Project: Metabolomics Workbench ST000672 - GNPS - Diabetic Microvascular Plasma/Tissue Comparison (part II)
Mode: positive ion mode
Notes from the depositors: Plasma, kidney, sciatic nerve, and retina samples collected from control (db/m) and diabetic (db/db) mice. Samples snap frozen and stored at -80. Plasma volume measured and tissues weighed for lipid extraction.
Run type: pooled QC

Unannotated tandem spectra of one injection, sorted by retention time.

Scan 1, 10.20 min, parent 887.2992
581.836 207; 582.840 375; 583.850 19; 612.884 18; 613.887 88; 614.897 193; 887.299 999

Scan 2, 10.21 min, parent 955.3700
88.113 42; 100.113 109; 374.129 13; 575.484 9; 624.295 27; 696.501 40; 697.492 11; 785.608 18;
810.589 19; 848.533 38; 870.567 58; 895.502 20; 895.597 13; 937.701 20; 955.366 999

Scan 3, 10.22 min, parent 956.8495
102.129 42; 291.231 71; 347.259 37; 631.533 76; 655.491 47; 939.764 910; 956.855 999

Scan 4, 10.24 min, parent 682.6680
301.161 34; 353.336 76; 367.359 99; 381.374 41; 383.321 38; 395.392 85; 409.404 908; 423.420 253;
497.282 57; 552.315 41; 563.577 651; 567.386 36; 609.397 28; 665.455 320; 665.642 155; 682.669 999

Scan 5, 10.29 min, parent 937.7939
59.064 18; 184.073 7; 589.539 5; 591.552 5; 603.525 17; 604.543 7; 609.536 9; 612.891 5;
613.884 37; 613.915 8; 614.923 10; 615.510 12; 622.550 7; 629.502 5; 638.526 9; 695.488 17;
752.588 8; 806.570 17; 835.549 8; 836.592 17; 852.607 9; 852.717 17; 855.693 11; 855.715 18;
855.756 15; 877.591 6; 877.694 71; 879.571 13; 879.695 11; 879.732 39; 879.765 16; 893.732 7;
918.353 7; 919.766 9; 920.808 11; 937.790 999

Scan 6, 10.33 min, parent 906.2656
429.085 177; 601.489 168; 601.518 335; 601.817 193; 602.841 302; 603.850 252; 604.818 328; 605.865 236;
612.888 999; 617.835 170; 617.875 178; 617.909 327; 623.482 307

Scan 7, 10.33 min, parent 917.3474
611.879 90; 612.884 661; 613.891 467; 614.895 53; 917.343 999

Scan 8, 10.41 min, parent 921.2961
611.881 6; 612.883 7; 613.891 36; 614.895 118; 615.897 181; 616.901 158; 617.903 6; 632.858 8;
633.865 7; 918.349 7; 921.302 999

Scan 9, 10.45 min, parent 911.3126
605.841 16; 606.848 165; 607.853 224; 608.860 217; 609.866 170; 610.873 130; 611.881 78; 612.884 56;
613.892 21; 911.310 999

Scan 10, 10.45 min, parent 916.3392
610.872 58; 611.878 500; 612.885 465; 613.891 202; 614.894 28; 916.337 999

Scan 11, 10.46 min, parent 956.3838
59.063 999; 939.767 897

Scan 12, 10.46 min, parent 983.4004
88.112 106; 100.117 29; 846.539 37; 906.637 19; 923.301 258; 924.319 10; 925.293 54; 925.328 59;
965.733 40; 966.786 50; 983.395 999

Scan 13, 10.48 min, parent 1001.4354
100.114 25; 102.128 45; 184.077 12; 613.896 9; 651.537 12; 655.562 22; 656.545 8; 656.577 15;
680.572 6; 856.753 7; 916.265 26; 919.270 73; 919.340 5; 919.755 5; 934.612 5; 966.764 7;
984.827 7; 1001.433 999

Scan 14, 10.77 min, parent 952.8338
102.129 17; 311.233 7; 341.308 6; 369.008 6; 579.534 26; 593.260 13; 607.564 138; 621.290 34;
639.312 11; 651.533 64; 827.833 9; 837.664 8; 845.545 82; 848.812 6; 863.560 14; 867.568 10;
875.586 16; 875.613 6; 883.775 58; 884.768 7; 887.617 16; 905.642 9; 905.671 5; 935.683 15;
935.782 16; 935.811 6; 935.850 6; 949.775 7; 952.825 999

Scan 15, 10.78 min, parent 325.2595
84.083 44; 88.114 999; 102.129 62; 127.086 46; 139.008 48; 157.107 71; 171.115 35; 196.142 82;
199.148 38; 208.171 78; 221.029 30; 223.104 40; 223.986 71; 238.154 310; 242.186 164; 264.944 44;
264.981 59; 264.997 37; 265.007 44; 265.048 37; 266.109 33; 281.137 45; 283.142 46; 283.167 34;
308.160 48; 308.242 91; 325.264 369

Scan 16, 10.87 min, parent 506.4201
88.113 118; 116.144 999; 506.420 222

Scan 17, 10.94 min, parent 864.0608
562.525 63; 563.533 337; 564.540 580; 564.590 32; 565.544 79; 566.559 157; 577.520 96; 578.520 218;
579.546 39; 589.554 523; 590.559 999; 591.559 42; 591.582 31; 592.570 169; 592.594 40; 744.626 33;
762.606 99; 803.824 39; 846.803 253

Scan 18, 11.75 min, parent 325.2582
84.083 55; 88.113 999; 102.127 38; 127.088 32; 208.169 69; 223.107 81; 224.113 75; 224.176 45;
238.155 161; 242.188 83; 264.990 106; 283.184 42; 290.172 38; 308.253 46

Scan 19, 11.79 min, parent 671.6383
88.114 5; 123.116 19; 413.250 8; 573.473 9; 611.339 6; 635.093 32; 669.490 23; 671.643 999

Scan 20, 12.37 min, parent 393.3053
57.072 35; 71.087 49; 149.023 999; 150.027 944; 151.029 594; 167.034 112; 168.037 119; 169.039 78;
280.163 73; 281.164 108

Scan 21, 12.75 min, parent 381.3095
59.063 84; 84.082 97; 88.113 999; 89.118 121; 102.129 927; 103.132 355; 133.085 92; 218.954 133;
252.056 158; 260.958 596; 261.037 93; 266.162 94; 269.040 105; 276.999 96; 279.089 113; 280.098 687;
280.157 134; 280.172 140; 280.203 156; 294.178 286; 298.137 105; 299.209 83; 302.887 123; 320.950 517;
321.022 207; 321.065 98; 321.108 138; 321.133 201; 321.207 138; 323.178 104; 339.195 118; 345.236 125;
346.286 137; 363.005 244; 363.210 165; 363.322 92

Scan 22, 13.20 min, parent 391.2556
149.023 999; 167.034 120; 279.159 73

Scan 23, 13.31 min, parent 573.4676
59.063 136; 88.114 22; 356.280 8; 383.320 11; 412.347 9; 413.257 6; 415.261 9; 415.282 13;
453.185 29; 453.246 9; 513.178 36; 513.233 32; 538.503 23; 573.466 999

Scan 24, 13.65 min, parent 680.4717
439.202 43; 495.265 188; 551.328 211; 607.389 340; 663.452 999; 680.481 284

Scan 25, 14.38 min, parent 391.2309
149.023 999; 167.034 124; 279.159 79

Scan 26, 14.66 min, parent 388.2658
71.086 29; 83.051 30; 88.114 358; 89.061 85; 100.115 25; 101.061 58; 102.128 167; 111.043 116;
121.103 28; 129.055 367; 133.085 94; 147.066 109; 174.132 30; 177.112 75; 241.179 68; 259.188 187;
267.002 67; 283.960 32; 285.919 28; 302.956 29; 303.020 36; 327.898 53; 327.958 30; 327.987 23;
328.081 64; 328.164 28; 346.192 27; 353.208 35; 355.064 89; 370.154 24; 371.095 75; 371.129 32;
371.188 32; 371.229 552; 371.316 699; 388.260 999

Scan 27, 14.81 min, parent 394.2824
57.073 50; 71.087 42; 84.083 57; 88.113 423; 102.128 172; 116.145 115; 127.086 32; 149.023 695;
150.026 917; 151.028 999; 152.031 407; 167.031 57; 168.038 71; 169.040 143; 170.042 60; 191.109 42;
221.001 82; 227.084 102; 273.943 56; 273.967 47; 281.163 42; 282.168 119; 291.959 42; 307.178 50;
307.212 44; 311.190 50; 316.935 63; 333.958 94; 334.022 101; 352.222 73; 352.982 40; 359.294 44;
377.194 62; 377.252 110; 377.275 41; 377.327 141

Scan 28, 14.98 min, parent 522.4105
86.098 41; 88.113 39; 132.138 999; 325.111 36; 522.416 209

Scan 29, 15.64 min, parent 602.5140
88.113 306; 102.130 10; 212.116 71; 416.263 13; 417.254 13; 507.156 20; 525.901 16; 537.269 27;
555.270 11; 567.311 11; 602.514 999

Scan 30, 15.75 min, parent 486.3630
59.065 30; 88.114 288; 102.130 24; 132.138 23; 269.108 9; 398.082 11; 399.246 11; 399.267 15;
486.356 999

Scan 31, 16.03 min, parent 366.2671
88.113 613; 201.045 115; 279.094 999; 366.265 152

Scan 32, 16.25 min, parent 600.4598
89.061 16; 133.085 30; 177.113 22; 209.080 8; 221.138 7; 283.102 9; 327.197 8; 343.066 8;
355.069 17; 355.282 7; 371.229 6; 383.315 108; 411.339 9; 413.258 6; 414.271 8; 415.253 186;
439.377 56; 505.162 28; 518.323 7; 540.159 8; 540.204 13; 565.517 10; 583.433 22; 583.459 7;
600.469 999

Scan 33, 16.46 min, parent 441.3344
59.063 140; 84.080 37; 88.113 999; 89.118 76; 102.129 258; 132.137 42; 180.979 54; 201.007 80;
243.022 76; 258.935 59; 258.949 85; 259.943 39; 260.955 105; 261.025 235; 276.945 121; 276.967 54;
278.948 41; 279.038 54; 320.947 43; 320.959 43; 320.993 72; 321.052 101; 321.212 145; 323.231 44;
354.200 107; 356.173 46; 362.994 39; 380.940 166; 380.967 166; 381.001 111; 381.024 47; 381.050 47;
381.074 126; 381.178 79; 381.225 55; 383.304 71

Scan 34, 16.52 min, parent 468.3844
88.114 61; 89.061 39; 102.130 27; 133.086 83; 177.115 25; 195.126 16; 239.151 17; 283.176 434;
381.212 20; 451.363 178; 451.438 32; 468.390 999

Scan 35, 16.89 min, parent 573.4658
59.063 156; 88.113 13; 102.126 9; 183.006 6; 261.112 7; 415.269 29; 453.185 44; 513.164 10;
538.481 10; 556.404 17; 556.433 15; 573.465 999

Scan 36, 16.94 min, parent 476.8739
88.111 306; 187.005 223; 254.897 347; 263.025 309; 263.087 309; 269.033 223; 318.884 388; 345.096 303;
348.002 355; 356.911 873; 356.950 411; 372.949 367; 389.090 322; 398.881 271; 398.942 217; 398.970 217;
416.830 444; 416.910 777; 416.961 389; 416.983 999; 417.000 333; 417.057 694; 432.892 283; 433.018 255;
441.314 228; 458.920 408; 460.179 233

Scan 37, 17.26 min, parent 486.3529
59.063 30; 88.114 281; 102.128 30; 260.016 18; 269.111 17; 399.249 15; 399.266 9; 401.181 9;
425.969 16; 425.978 10; 426.047 22; 486.356 999

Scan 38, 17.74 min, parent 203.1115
82.999 999; 101.009 794; 101.951 132; 102.092 96; 102.129 195; 111.005 32; 142.973 32; 143.020 150;
143.035 33; 143.055 922; 161.066 59; 161.093 45; 161.968 46; 186.114 35; 203.111 450

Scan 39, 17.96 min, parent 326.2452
59.055 41; 84.079 33; 87.046 35; 88.113 999; 89.116 46; 100.114 83; 102.127 57; 117.090 32;
127.086 76; 136.920 31; 171.112 63; 178.014 36; 181.012 43; 197.134 38; 200.123 30; 205.945 31;
207.107 46; 209.171 70; 224.115 32; 224.135 42; 225.009 48; 225.082 67; 227.125 32; 239.137 54;
239.154 104; 242.193 59; 256.957 34; 266.169 35; 267.131 40; 267.165 53; 284.159 82; 309.156 57;
309.183 87; 309.203 92; 309.231 208; 326.250 900

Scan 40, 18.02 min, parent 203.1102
82.999 999; 101.009 791; 101.951 44; 102.091 52; 143.019 168; 143.055 886; 161.065 104; 186.111 30;
203.111 361

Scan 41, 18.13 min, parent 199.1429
54.988 50; 56.968 47; 57.938 95; 58.068 39; 72.048 42; 84.083 36; 85.941 58; 87.058 50;
97.992 84; 98.962 213; 98.976 907; 99.011 52; 113.984 74; 115.009 47; 115.051 93; 115.091 33;
116.949 155; 126.967 48; 129.105 32; 138.966 115; 139.006 35; 139.087 42; 140.002 231; 140.038 34;
140.074 39; 157.064 37; 157.097 339; 157.133 35; 157.974 778; 158.012 333; 180.979 244; 181.025 124;
181.129 36; 199.145 999

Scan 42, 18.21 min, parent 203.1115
82.999 999; 84.003 66; 101.009 871; 101.949 55; 101.974 61; 102.090 89; 111.002 40; 119.019 37;
125.028 36; 143.018 260; 143.055 965; 144.017 42; 144.054 42; 146.069 32; 161.064 96; 161.094 65;
161.967 41; 162.006 34; 168.104 38; 186.115 56; 203.112 338

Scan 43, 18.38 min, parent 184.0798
59.064 51; 82.999 999; 84.084 101; 96.082 35; 101.009 558; 101.110 62; 101.949 44; 111.004 39;
124.024 493; 125.106 110; 143.021 85; 143.055 449; 161.068 52
